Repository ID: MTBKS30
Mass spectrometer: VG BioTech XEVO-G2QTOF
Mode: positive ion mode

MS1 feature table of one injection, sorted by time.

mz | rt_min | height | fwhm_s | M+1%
160.098 | 8.66 | 1.7e2 | 2 | -
190.958 | 8.67 | 1.6e2 | 3 | -
128.107 | 8.67 | 1.4e2 | 7 | -
469.253 | 8.67 | 1.3e2 | 3 | -
130.049 | 8.68 | 1.8e2 | 2 | -
329.248 | 8.68 | 1.2e2 | 2 | -
143.958 | 8.68 | 1.2e2 | 1 | -
213.184 | 8.68 | 1.7e2 | 2 | -
297.240 | 8.68 | 2.6e2 | 4 | -
224.162 | 8.69 | 2.7e2 | 3 | -
284.911 | 8.69 | 1.3e2 | 2 | -
518.328 | 8.69 | 3.1e2 | 2 | -
188.957 | 8.69 | 1.9e2 | 4 | -
295.224 | 8.70 | 1.3e2 | 2 | -
112.515 | 8.70 | 1.2e2 | 2 | -
281.231 | 8.70 | 1.2e2 | 2 | -
169.979 | 8.70 | 1.1e2 | 3 | -
163.041 | 8.70 | 1.9e2 | 1 | -
518.323 | 8.71 | 3.5e2 | 4 | 29
158.959 | 8.71 | 3.3e2 | 2 | -
158.002 | 8.71 | 1.5e2 | 2 | -
227.198 | 8.71 | 1.4e2 | 2 | -
186.980 | 8.72 | 2.5e2 | 4 | -
91.502 | 8.72 | 1.7e2 | 4 | -
224.167 | 8.73 | 2.5e2 | 4 | -
269.209 | 8.73 | 1.3e2 | 1 | -
142.123 | 8.73 | 3.2e2 | 5 | -
113.015 | 8.73 | 2.0e2 | 3 | -
102.034 | 8.73 | 1.4e2 | 3 | -
281.245 | 8.74 | 2.7e2 | 6 | -
158.963 | 8.74 | 2.5e2 | 3 | -
148.059 | 8.74 | 1.7e2 | 4 | -
147.931 | 8.77 | 1.7e2 | 2 | -
113.097 | 8.77 | 1.6e2 | 3 | -
156.991 | 8.78 | 2.0e2 | 4 | -
141.982 | 8.78 | 1.8e2 | 3 | -
163.039 | 8.78 | 2.3e2 | 4 | -
130.050 | 8.78 | 1.7e2 | 4 | -
186.955 | 8.78 | 1.5e2 | 6 | -
227.204 | 8.79 | 2.0e2 | 2 | -
223.983 | 8.79 | 2.0e2 | 4 | -
195.995 | 8.79 | 1.8e2 | 4 | -
284.906 | 8.79 | 1.2e2 | 4 | -
224.164 | 8.79 | 3.3e2 | 2 | -
126.972 | 8.79 | 1.3e2 | 2 | -
91.503 | 8.80 | 2.9e2 | 3 | -
335.197 | 8.80 | 1.9e2 | 5 | -
297.250 | 8.80 | 1.6e2 | 6 | -
110.024 | 8.80 | 1.2e2 | 3 | -
142.125 | 8.80 | 3.1e2 | 2 | -
182.961 | 8.80 | 1.5e2 | 2 | -
142.990 | 8.80 | 1.4e2 | 1 | -
142.123 | 8.81 | 2.9e2 | 1 | -
190.952 | 8.81 | 1.6e2 | 1 | -
111.525 | 8.82 | 2.1e2 | 3 | -
147.929 | 8.82 | 1.5e2 | 2 | -
223.989 | 8.82 | 1.4e2 | 2 | -
169.085 | 8.82 | 1.3e2 | 1 | -
171.151 | 8.82 | 1.2e2 | 1 | -
160.096 | 8.82 | 1.2e2 | 5 | -
165.982 | 8.82 | 1.3e2 | 4 | -
114.018 | 8.82 | 1.2e2 | 3 | -
149.931 | 8.83 | 2.0e2 | 2 | -
163.039 | 8.83 | 2.2e2 | 2 | -
163.035 | 8.83 | 1.9e2 | 2 | -
128.106 | 8.83 | 1.7e2 | 2 | -
148.060 | 8.84 | 2.2e2 | 2 | -
195.993 | 8.84 | 1.9e2 | 1 | -
110.020 | 8.84 | 2.0e2 | 2 | -
295.225 | 8.84 | 1.4e2 | 3 | -
241.218 | 8.85 | 1.5e2 | 1 | -
190.959 | 8.85 | 1.4e2 | 2 | -
281.244 | 8.85 | 2.9e2 | 3 | -
114.015 | 8.85 | 1.4e2 | 2 | -
282.253 | 8.85 | 1.2e2 | 2 | -
147.932 | 8.86 | 1.2e2 | 1 | -
223.993 | 8.86 | 1.2e2 | 3 | -
140.991 | 8.86 | 1.7e2 | 3 | -
132.530 | 8.86 | 1.3e2 | 1 | -
112.521 | 8.87 | 1.9e2 | 2 | -
227.200 | 8.87 | 1.6e2 | 3 | -
141.981 | 8.88 | 2.7e2 | 7 | -
223.985 | 8.88 | 1.9e2 | 2 | -
182.961 | 8.88 | 1.8e2 | 3 | -
158.960 | 8.89 | 2.2e2 | 4 | -
140.997 | 8.89 | 2.0e2 | 1 | -
130.052 | 8.89 | 1.2e2 | 1 | -
138.055 | 8.89 | 1.2e2 | 2 | -
94.044 | 8.89 | 1.2e2 | 6 | -
182.984 | 8.89 | 1.1e2 | 2 | -
277.216 | 8.90 | 2.1e2 | 1 | -
171.149 | 8.90 | 1.7e2 | 2 | -
163.036 | 8.91 | 2.6e2 | 4 | -
112.518 | 8.91 | 2.6e2 | 4 | -
90.499 | 8.91 | 1.3e2 | 5 | -
281.250 | 8.91 | 1.6e2 | 3 | -
165.982 | 8.91 | 1.5e2 | 4 | -
284.907 | 8.91 | 1.2e2 | 4 | -
171.147 | 8.94 | 1.6e2 | 2 | -
297.240 | 8.94 | 2.8e2 | 3 | -
